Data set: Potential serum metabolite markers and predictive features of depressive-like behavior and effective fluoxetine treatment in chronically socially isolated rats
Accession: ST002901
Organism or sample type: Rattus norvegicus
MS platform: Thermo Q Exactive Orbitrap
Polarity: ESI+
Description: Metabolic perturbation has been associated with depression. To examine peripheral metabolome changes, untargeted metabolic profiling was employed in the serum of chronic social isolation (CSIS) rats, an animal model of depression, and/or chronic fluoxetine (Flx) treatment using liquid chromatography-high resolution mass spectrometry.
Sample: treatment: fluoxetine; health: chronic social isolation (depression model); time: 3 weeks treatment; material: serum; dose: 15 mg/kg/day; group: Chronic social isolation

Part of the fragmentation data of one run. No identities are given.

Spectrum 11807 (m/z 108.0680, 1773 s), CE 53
[53.7664,72];[55.6953,70];[61.8027,69];[69.5721,77];[73.6313,78];[76.8694,94];[81.7298,100].

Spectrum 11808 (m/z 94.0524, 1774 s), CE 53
[54.0342,100];[55.8539,61];[58.2460,59];[59.5913,60];[64.0283,76];[64.1713,73].

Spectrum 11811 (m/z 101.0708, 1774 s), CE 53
[53.8960,4];[58.0291,9];[60.0448,100];[82.0083,4].

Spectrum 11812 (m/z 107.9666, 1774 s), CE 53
[62.3420,100].

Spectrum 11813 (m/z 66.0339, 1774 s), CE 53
[51.5450,6];[55.1164,8];[59.2813,6];[66.0342,100].

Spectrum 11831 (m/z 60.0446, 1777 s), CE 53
[60.0448,100];[60.0812,13].

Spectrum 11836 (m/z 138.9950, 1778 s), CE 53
[55.5596,36];[62.5322,34];[80.8363,41];[91.9511,100];[97.3080,41];[109.1466,43].

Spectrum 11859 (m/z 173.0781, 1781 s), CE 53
[58.0118,26];[86.0967,100];[91.9515,37];[124.8765,32].

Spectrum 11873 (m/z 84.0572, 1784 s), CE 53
[53.9363,36];[56.0500,100].

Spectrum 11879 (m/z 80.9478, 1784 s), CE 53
[53.9979,15];[54.0002,4];[54.0344,100].

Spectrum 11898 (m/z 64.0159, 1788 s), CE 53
[50.7903,66];[61.3180,70];[64.0183,100].

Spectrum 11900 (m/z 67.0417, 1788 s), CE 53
[66.0341,100];[67.0294,85].
